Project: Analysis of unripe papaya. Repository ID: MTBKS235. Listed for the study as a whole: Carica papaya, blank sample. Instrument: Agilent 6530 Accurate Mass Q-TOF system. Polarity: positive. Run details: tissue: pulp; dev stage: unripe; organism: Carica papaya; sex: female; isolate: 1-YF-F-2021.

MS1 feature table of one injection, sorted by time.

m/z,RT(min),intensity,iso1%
239.128,22.52,1.9e3,-
141.958,22.55,5.2e3,-
151.036,22.56,4.6e3,-
168.052,22.56,2.4e3,-
223.990,22.56,1.9e3,-
122.964,22.56,1.7e3,-
111.012,22.56,1.7e3,-
143.001,22.57,2.1e3,-
121.051,22.58,2.7e3,-
158.967,22.59,1.7e3,-
223.987,22.60,1.8e3,-
223.990,22.64,1.6e3,-
163.075,22.65,2.2e3,-
143.002,22.69,1.9e3,-
112.008,22.69,1.7e3,-
125.986,22.70,3.6e3,-
168.051,22.70,2.3e3,-
223.990,22.71,1.8e3,-
239.129,22.71,1.8e3,-
158.968,22.71,1.7e3,-
112.005,22.77,1.8e3,-
143.000,22.78,2.1e3,-
141.958,22.78,4.7e3,-
112.007,22.87,1.9e3,-
97.969,22.87,1.6e3,-
239.128,22.90,1.9e3,-
112.009,22.91,1.7e3,-
151.036,22.92,4.7e3,-
239.130,22.93,1.9e3,-
226.179,22.95,5.8e3,-
223.989,22.96,2.1e3,-
127.024,22.99,4.2e3,-
168.050,23.00,2.6e3,-
348.277,23.04,2.0e3,-
143.002,23.05,1.9e3,-
239.130,23.07,1.9e3,-
348.272,23.07,1.9e3,-
264.233,23.12,5.5e3,26
922.010,23.14,5.2e3,-
151.035,23.15,4.8e3,-
168.051,23.15,2.6e3,-
84.960,23.16,3.1e3,-
163.130,23.17,4.1e3,-
143.001,23.19,1.9e3,-
239.130,23.24,2.6e3,-
142.999,23.27,2.1e3,-
223.989,23.29,2.0e3,-
143.000,23.33,2.2e3,-
163.075,23.34,2.4e3,-
112.007,23.35,2.1e3,-
223.987,23.35,1.9e3,-
125.987,23.39,3.6e3,-
168.050,23.39,2.7e3,-
182.966,23.44,1.6e3,-
115.075,23.44,1.6e3,-
111.009,23.48,1.9e3,-
168.050,23.51,2.5e3,-
163.134,23.52,4.2e3,-
223.991,23.52,1.7e3,-
84.960,23.53,2.8e3,-
115.111,23.54,4.9e3,11
151.033,23.54,4.0e3,-
173.153,23.54,1.7e3,-
59.051,23.55,4.4e3,-
255.940,23.55,1.6e3,-
59.049,23.56,5.0e3,-
223.988,23.59,2.2e3,-
164.079,23.61,1.6e3,-
277.084,23.61,1.6e3,-
261.110,23.62,4.3e3,20
121.051,23.62,3.1e3,-
97.969,23.63,1.6e3,-
141.958,23.63,5.3e3,-
151.036,23.65,4.6e3,-
922.010,23.66,4.9e3,-
223.991,23.66,1.6e3,-
111.011,23.69,2.2e3,-
112.007,23.70,1.8e3,-
143.001,23.74,2.1e3,-
221.138,23.76,4.9e3,-
221.074,23.76,2.3e3,-
115.076,23.77,5.1e3,-
261.114,23.78,1.9e3,-
163.038,23.80,2.7e3,-
151.035,23.81,4.8e3,-
158.968,23.82,1.8e3,-
121.051,23.91,4.7e3,-
125.987,23.94,3.6e3,-
277.084,23.96,5.8e3,-
239.252,23.96,2.0e3,-
163.176,23.97,3.8e3,-
262.111,23.98,3.1e3,-
143.001,23.98,2.0e3,-
277.082,23.99,5.0e3,-
291.178,23.99,3.1e3,-
191.163,24.00,2.1e3,-
111.010,24.01,2.0e3,-
262.114,24.06,3.5e3,-
270.170,24.06,3.4e3,-
223.989,24.09,1.9e3,-
